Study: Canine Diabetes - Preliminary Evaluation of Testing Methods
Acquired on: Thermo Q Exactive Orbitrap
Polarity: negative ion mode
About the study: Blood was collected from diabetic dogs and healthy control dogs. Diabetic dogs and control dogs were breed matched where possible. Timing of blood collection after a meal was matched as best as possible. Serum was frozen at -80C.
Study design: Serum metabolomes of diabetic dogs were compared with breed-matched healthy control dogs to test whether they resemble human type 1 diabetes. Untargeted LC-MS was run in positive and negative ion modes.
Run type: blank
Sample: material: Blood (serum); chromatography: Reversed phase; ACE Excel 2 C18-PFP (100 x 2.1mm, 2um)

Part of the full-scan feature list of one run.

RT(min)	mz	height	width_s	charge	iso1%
11.60	147.0677	3.5e4	19	-	-
11.61	257.1757	4.5e4	3	-	-
11.64	248.9603	1.8e5	121	-	-
11.64	251.0924	7.7e4	2	-	-
11.64	207.1026	6.3e4	2	-	-
11.66	253.1444	1.6e5	2	1	17
11.66	365.2098	1.5e5	3	1	21
11.66	459.1914	4.3e4	4	-	-
11.66	237.1131	4.3e4	2	-	-
11.66	267.0659	4.1e4	2	-	-
11.67	588.3306	5.8e4	20	-	-
11.67	387.1920	5.1e4	4	1	23
11.67	465.2082	4.9e4	4	1	20
11.67	170.9442	8.8e4	62	-	-
11.68	88.9877	1.5e5	3	-	-
11.68	98.0244	7.4e4	99	-	-
11.69	90.9332	5.7e4	14	-	-
11.69	201.1496	6.8e4	3	-	-
11.70	331.2495	1.1e5	2	1	23
11.70	127.8737	3.2e4	35	-	-
11.72	88.9877	1.8e5	4	-	-
11.75	110.0359	1.6e5	35	-	-
11.75	148.0516	8.8e4	27	-	-
11.75	107.0249	8.6e4	37	-	-
11.75	140.0465	6.4e4	18	-	-
11.75	186.0785	3.6e4	7	-	-
11.77	101.0241	3.6e4	107	-	-
11.77	311.1863	1.9e5	3	1	19
11.78	193.0868	8.4e4	2	-	-
11.79	114.9898	6.8e4	170	-	-
11.81	207.9310	4.0e4	60	-	-
11.81	88.9877	1.5e5	4	-	-
11.81	253.1808	4.0e4	2	-	-
11.82	325.2019	1.2e5	2	1	21
11.82	313.1656	3.2e4	2	-	-
11.85	287.2226	4.9e4	2	1	23
11.86	207.1389	1.7e5	3	1	12
11.86	241.1444	3.7e4	9	-	-
11.88	201.9912	1.6e5	3	1	7
11.89	88.9877	1.8e5	12	-	-
11.89	331.2491	1.2e5	2	1	17
11.89	80.0249	3.5e4	2	-	-
11.90	307.1550	9.7e4	2	1	19
11.93	316.9476	6.0e4	90	-	-
11.93	309.1709	3.6e4	3	-	-
11.94	117.0196	7.4e4	3	-	-
11.94	401.2939	3.7e4	3	1	28
11.94	104.9537	2.1e5	118	-	-
11.94	94.9247	5.8e4	63	-	-
11.95	90.9332	6.7e4	15	-	-
11.96	240.0877	1.9e5	2	1	9
11.96	197.0819	9.5e4	2	1	10
11.96	382.1482	5.0e4	2	-	-
11.97	237.1164	3.2e4	7	-	-
11.97	90.9800	3.3e4	9	-	-
12.00	257.1758	1.5e5	2	1	20
12.01	377.1580	3.4e4	3	-	-
12.02	183.1025	5.1e4	3	-	-
12.02	201.1496	4.9e4	3	-	-
12.02	90.9332	6.8e4	4	-	-
12.06	213.0556	8.8e4	2	1	15
12.06	166.0510	5.1e4	4	-	-
12.06	191.1077	4.2e4	2	-	-
12.06	90.9800	3.7e4	22	-	-
12.07	500.2784	1.0e5	4	-	-
12.07	279.1600	7.8e4	2	1	20
12.08	261.1492	3.3e4	2	-	-
12.10	236.1416	9.4e4	2	1	14
12.10	177.0919	8.4e4	2	1	15
12.10	211.1339	3.6e4	3	-	-
12.12	329.1522	1.6e5	2	1	17
12.12	236.1055	1.5e5	2	1	14
12.12	221.1543	1.3e5	2	1	17
12.12	351.1341	6.6e4	2	1	18
12.12	429.1509	6.1e4	2	1	18
12.12	395.2436	8.9e4	2	1	24
12.12	273.2071	8.5e4	2	1	13
12.12	220.1459	6.7e4	2	-	-
12.12	431.2205	6.7e4	2	1	27
12.12	423.1333	3.8e4	2	-	-
12.13	92.0066	2.4e5	57	-	-
12.14	121.9441	6.5e4	62	-	-
12.16	136.8947	1.1e5	68	-	-
12.16	169.1233	6.9e4	3	-	-
12.17	355.1761	4.1e4	2	-	-
12.17	377.1579	8.1e4	3	1	21
12.18	82.9536	7.8e4	61	-	-
12.18	167.9317	4.0e4	62	-	-
12.19	207.1389	3.0e5	3	1	14
12.20	119.9470	1.9e5	62	-	-
12.20	243.1963	7.8e4	2	1	17
12.21	258.9156	1.1e5	101	-	-
12.21	112.0152	9.2e4	1	-	-
12.21	92.9277	8.4e4	99	-	-
12.21	136.9097	6.9e4	88	-	-
12.21	128.9597	6.9e4	2	-	-
12.21	238.9315	5.1e4	88	-	-
12.21	188.9331	5.1e4	135	-	-
12.21	135.0313	4.1e4	1	-	-
12.21	326.9031	4.0e4	75	-	-
12.21	126.0309	4.0e4	2	-	-
12.21	135.0200	3.3e4	95	-	-
12.22	180.8996	1.4e5	95	-	-
12.22	102.9487	6.2e4	132	-	-
12.22	307.1547	5.0e4	3	-	-
12.25	283.1914	3.3e4	3	-	-
12.26	146.9659	2.1e5	62	-	-
12.26	435.2963	6.7e4	2	1	27
12.27	215.1650	3.2e4	3	-	-
12.28	287.2226	7.3e4	2	1	19
12.30	90.9332	7.2e4	17	-	-
12.30	526.2935	3.7e4	4	1	34
12.31	355.1761	4.2e4	3	1	18
12.31	345.1474	4.0e4	2	-	-
12.31	129.9758	2.5e5	63	-	-
12.32	343.2124	7.0e4	2	1	22
12.33	209.1547	3.4e4	2	-	-
12.34	435.2962	3.0e5	2	1	30
12.34	425.2677	1.0e5	2	1	26
12.35	307.1549	3.8e4	2	-	-
12.35	207.8366	3.9e4	63	-	-
12.42	309.1707	2.4e5	5	1	20
12.42	277.1806	8.6e4	2	1	22
12.42	287.2227	6.5e4	2	1	17
12.43	588.3303	4.7e4	8	1	37
12.47	285.2071	3.6e4	5	-	-
12.48	88.9877	1.1e5	7	-	-
12.48	271.1914	1.0e5	2	1	19
12.48	152.0465	3.4e4	7	-	-
12.48	368.9764	6.0e4	7	-	-
12.51	82.9536	7.5e4	37	-	-
12.51	377.1579	3.2e4	3	-	-
12.52	90.9332	8.4e4	21	-	-
12.52	315.2538	6.7e4	3	1	20
12.52	90.9803	3.8e4	12	-	-
12.53	785.4739	1.8e5	2	1	51
12.53	437.2405	1.6e5	3	1	23
12.53	488.2378	1.2e5	4	-	-
12.54	492.1805	3.8e4	2	1	31
12.54	251.1321	1.7e5	6	1	14
12.58	524.2781	3.3e4	3	1	40
12.60	307.1162	9.9e4	2	1	18
12.60	195.1389	6.6e4	2	-	-
12.61	147.0676	3.3e4	1	-	-
12.61	500.2782	1.0e5	3	1	28
12.61	197.9630	8.8e4	28	-	-
12.61	91.0264	3.5e4	16	-	-
12.62	255.1964	4.8e4	3	-	-
12.62	205.8395	3.8e4	65	-	-
12.64	290.0382	7.1e4	3	1	25
12.64	271.0643	4.6e4	3	-	-
12.64	319.0693	3.2e4	3	-	-
12.65	300.0669	9.4e4	3	1	22
12.66	146.9659	1.6e5	32	-	-
12.66	276.0224	5.6e4	3	-	-
12.66	257.0485	7.5e4	3	-	-
12.66	179.9026	3.4e4	109	-	-
12.66	286.0513	7.9e4	3	1	20
12.66	215.1650	4.8e4	3	-	-
12.68	379.1739	4.6e4	2	1	25
12.70	90.9332	7.9e4	7	-	-
12.70	346.9743	4.7e4	7	-	-
12.70	145.9316	3.9e4	61	-	-
12.70	144.9431	3.6e4	78	-	-
12.71	90.9814	3.3e4	3	-	-
12.71	368.9762	2.4e5	7	1	8
12.71	197.1180	3.2e4	3	-	-
12.73	239.1288	1.3e5	3	1	18
12.74	413.9696	4.8e4	6	-	-
12.74	257.2119	3.2e4	2	-	-
12.76	500.2780	7.2e4	2	1	34
12.76	378.1536	3.3e4	2	-	-
12.76	393.1009	2.1e5	2	1	35
12.76	329.1522	1.3e5	2	1	20
12.76	351.1343	8.8e4	2	1	17
12.76	429.1507	8.0e4	2	1	24
12.76	412.0749	7.6e4	2	1	29
12.76	441.1062	6.6e4	2	1	23
12.76	422.1037	6.3e4	2	1	35
12.76	423.1338	4.8e4	2	-	-
12.76	588.3298	3.8e4	4	-	-
12.76	439.1053	3.8e4	2	-	-
12.77	175.0624	4.7e4	2	-	-
12.77	138.0673	4.4e4	5	-	-
12.77	438.0979	4.0e4	2	-	-
12.77	186.0784	4.0e4	3	-	-
12.77	193.1594	3.9e4	2	-	-
12.77	171.9469	3.9e4	45	-	-
12.77	172.0628	3.3e4	4	-	-
12.77	92.0066	2.4e5	37	-	-
12.77	101.9410	5.7e4	105	-	-
12.77	351.2305	3.5e4	2	-	-
12.78	383.2417	7.7e4	2	1	27
12.80	396.0004	5.7e4	3	1	37
12.80	349.0548	3.5e4	3	-	-
12.80	359.0836	3.3e4	3	1	19
12.81	305.1754	3.5e4	2	-	-
12.81	183.1389	3.7e4	2	-	-
12.82	144.9423	3.3e4	2	-	-
12.82	177.9031	4.0e4	47	-	-
12.83	92.0250	2.2e5	26	-	-
12.83	164.8972	8.3e4	70	-	-
12.84	213.8798	5.3e4	53	-	-
12.85	335.0509	3.4e4	2	-	-
12.86	238.0719	4.0e4	3	-	-
12.88	121.9046	1.5e5	76	-	-
12.89	214.0508	6.0e4	2	1	16
12.89	161.9028	3.7e4	58	-	-
12.90	249.1493	8.4e4	2	-	-
12.91	229.1807	3.8e4	3	-	-
12.94	249.1130	1.5e5	2	1	20
12.94	263.1651	1.3e5	2	1	21
12.95	90.9798	3.5e4	9	-	-
12.95	383.2412	3.0e5	2	1	22
12.95	351.2305	1.5e5	2	1	21
12.95	285.2070	8.5e4	2	1	16
12.95	451.2287	5.0e4	2	1	23
12.96	112.9986	1.5e5	13	-	-
12.96	373.2126	4.1e4	2	-	-
12.96	415.1788	3.9e4	2	-	-
12.96	116.9620	4.0e4	16	-	-
12.98	118.9237	1.1e5	45	-	-
12.98	174.9260	8.3e4	86	-	-
12.99	295.1552	3.0e5	2	1	17
13.01	117.9199	3.4e4	24	-	-
13.02	243.1963	4.0e4	2	-	-
13.02	130.9360	5.4e4	87	-	-
13.03	165.8944	2.3e5	75	-	-
13.03	120.9077	6.0e4	51	-	-
13.03	116.9632	3.9e4	6	-	-
13.04	90.9332	8.8e4	17	-	-
13.07	116.8948	4.5e4	7	-	-
13.08	155.8656	1.1e5	152	-	-
13.08	117.9131	3.8e4	11	-	-
13.08	153.8685	1.6e5	167	-	-
13.09	171.9317	3.9e4	86	-	-
13.10	313.2384	8.9e4	2	1	23
13.10	116.8960	4.4e4	1	-	-
13.10	147.0675	3.4e4	2	-	-
13.11	267.1425	4.1e4	8	-	-
13.12	333.1351	4.2e4	8	-	-
13.12	117.9200	3.4e4	2	-	-
13.13	297.1527	2.9e5	24	-	-
13.13	361.1630	7.4e4	3	1	20
13.13	339.1826	4.9e4	5	1	15
13.14	96.9693	1.3e5	8	-	-
13.14	298.1560	6.1e4	15	-	-
13.15	271.2277	3.3e4	9	-	-
13.16	116.9617	5.0e4	5	-	-
13.17	371.2435	3.5e4	2	-	-
13.18	224.0927	2.7e5	2	1	12
13.18	117.9200	4.0e4	3	-	-
13.19	112.9986	1.5e5	3	-	-
13.19	266.1032	1.0e5	2	1	17
13.20	88.9876	5.8e4	3	-	-
13.23	277.1806	2.4e5	2	1	19
13.23	377.1056	4.8e4	2	1	29
13.23	406.1086	3.7e4	2	-	-
13.23	425.1117	3.3e4	2	-	-
13.25	117.9200	4.2e4	2	-	-
13.25	277.1445	3.3e4	5	-	-
13.26	347.1993	3.9e4	3	-	-
13.26	313.2383	1.1e5	3	1	21
13.27	239.0677	5.0e4	2	-	-
13.27	93.0073	1.1e5	137	-	-
13.27	271.2277	7.9e4	3	-	-
13.28	140.9861	1.9e5	332	-	-
13.30	96.9693	1.3e5	6	-	-
13.30	99.9254	2.4e5	54	-	-
13.31	118.9236	8.0e4	3	-	-
13.32	189.9314	1.9e5	201	-	-
13.32	246.8861	6.2e4	85	1	29
13.33	290.0381	5.3e4	2	1	12
13.33	116.8966	5.0e4	5	-	-
13.34	271.0641	7.6e4	3	1	20
13.34	300.0668	9.0e4	3	1	27
13.36	92.0066	2.3e5	7	-	-
13.37	96.9693	1.2e5	4	-	-
13.37	271.2279	3.5e4	3	-	-
13.38	98.9389	1.3e5	33	-	-
13.42	116.8947	6.4e4	17	-	-
13.42	299.2225	4.3e4	2	-	-
13.43	321.1739	3.8e4	9	-	-
13.43	90.9331	9.2e4	11	-	-
13.45	145.9416	1.3e5	193	-	-
13.46	269.1310	1.4e5	51	-	-
13.47	116.9622	6.8e4	18	-	-
13.48	118.9233	5.3e4	1	-	-
13.49	271.2278	3.9e4	3	-	-
13.49	137.8981	5.5e4	92	-	-
13.49	90.9801	3.6e4	28	-	-
13.51	362.8751	8.1e4	122	-	-
13.51	116.9602	6.5e4	1	-	-
13.51	240.9107	3.2e4	5	-	-
13.52	309.1738	1.5e5	9	1	19
13.52	112.9986	1.3e5	10	-	-
13.52	118.9233	5.7e4	4	-	-
13.52	175.0623	3.4e4	6	-	-
13.54	345.1318	9.9e4	3	1	21
13.54	92.0066	2.3e5	9	-	-
13.55	116.9617	7.8e4	3	-	-
13.56	96.9693	1.0e5	6	-	-
13.57	186.0783	3.3e4	3	-	-
13.57	90.9331	9.6e4	3	-	-
13.61	232.9321	5.3e4	111	-	-
13.62	99.9254	2.6e5	15	-	-
13.62	90.9331	8.9e4	29	-	-
13.62	229.0089	4.7e4	2	-	-
13.62	271.2278	3.3e4	3	-	-
13.65	99.9254	2.6e5	2	-	-
13.65	353.2001	9.0e4	7	-	-
13.66	116.8964	7.1e4	2	-	-
13.67	92.0066	2.4e5	16	-	-
13.67	259.0358	5.1e4	2	-	-
13.67	96.9693	1.0e5	45	-	-
13.67	116.7949	5.3e4	3	-	-
13.68	117.0602	6.7e4	3	-	-
13.68	138.0672	5.0e4	8	-	-
13.68	140.0466	3.8e4	7	-	-
13.68	208.0978	3.4e4	2	-	-
13.69	256.0977	6.0e4	2	-	-
13.69	299.9189	5.2e4	95	-	-
13.69	135.9026	3.2e4	8	-	-
13.69	313.2384	7.0e4	3	1	13
13.70	397.2260	4.1e4	8	-	-
13.70	99.9254	2.7e5	1	-	-
13.71	113.9264	6.0e4	109	-	-
13.72	116.7975	3.5e4	3	-	-
13.72	150.0671	4.2e4	7	-	-
13.72	186.0784	4.0e4	5	-	-
13.73	99.9253	2.4e5	1	-	-
13.75	187.9417	1.0e5	151	-	-
13.75	112.9986	1.2e5	4	-	-
13.76	271.2278	4.4e4	3	-	-
13.77	222.0770	7.4e4	2	-	-
13.79	719.5349	3.3e4	7	-	-
13.81	112.9986	1.2e5	2	-	-
13.81	539.1293	3.3e4	8	-	-
13.81	116.9633	8.5e4	9	-	-
13.81	140.8872	3.7e4	4	-	-
13.82	99.9254	2.7e5	10	-	-
13.84	116.7951	5.7e4	2	-	-
13.85	117.0601	5.8e4	2	-	-
13.85	82.0294	3.9e4	3	-	-
13.85	117.0630	3.6e4	2	-	-
13.86	193.9323	3.2e4	5	-	-
13.88	112.9986	1.3e5	3	-	-
13.88	128.9285	4.0e4	35	-	-
13.89	313.2385	5.3e4	2	-	-
13.90	423.0743	3.3e4	2	1	28
13.90	166.0397	6.9e4	2	-	-
13.90	167.0376	4.8e4	2	-	-
13.90	433.1023	4.5e4	2	1	39
13.90	211.0462	3.7e4	2	-	-
13.91	297.2433	4.3e4	2	-	-
13.91	387.0971	3.9e4	3	-	-
13.91	243.1963	3.4e4	3	-	-
13.91	974.4931	3.2e4	4	-	-
13.93	98.9389	1.8e5	38	-	-
13.93	233.1543	5.5e4	3	-	-
13.93	134.0724	4.1e4	4	-	-
13.93	142.0409	3.2e4	5	-	-
13.93	147.0674	4.7e4	3	-	-
13.93	161.0467	3.2e4	5	-	-
13.94	290.8535	4.8e4	109	-	-
13.95	236.0927	4.6e4	2	-	-
13.95	896.5599	4.4e4	48	-	-
13.95	104.0252	4.2e4	3	-	-
13.95	164.0465	3.8e4	7	-	-
13.95	127.0514	3.5e4	6	-	-
13.96	271.2279	4.1e4	3	-	-
13.96	845.5610	3.3e4	4	-	-
13.97	267.1600	4.2e4	2	-	-
13.98	257.1311	4.1e4	2	-	-
14.00	158.9408	4.5e4	56	-	-
14.01	291.1600	8.1e4	3	1	20
14.02	140.0466	3.4e4	5	-	-
14.02	116.7986	3.5e4	4	-	-
14.02	90.9806	3.4e4	17	-	-
14.03	112.9986	1.3e5	7	-	-
14.03	117.0605	6.9e4	4	-	-
14.04	116.8945	9.9e4	25	-	-
14.05	135.9025	3.4e4	3	-	-
14.09	95.0248	7.2e4	1	-	-
14.09	175.0624	5.5e4	3	-	-
14.09	82.0294	4.5e4	1	-	-
14.09	97.0405	4.1e4	2	-	-
14.09	121.0406	3.9e4	1	-	-
14.09	80.0249	3.6e4	3	-	-
14.09	158.0470	3.2e4	2	-	-
14.09	112.9986	1.2e5	19	-	-
14.09	164.0465	3.3e4	3	-	-
14.10	99.9254	2.7e5	13	-	-
14.10	116.7959	4.5e4	2	-	-
14.11	116.9626	1.1e5	3	-	-
14.11	191.0573	3.7e4	4	-	-
14.12	247.1702	6.8e4	2	-	-
14.12	116.8943	1.0e5	4	-	-
14.12	90.9800	3.3e4	8	-	-
14.13	299.2589	9.7e4	3	1	27
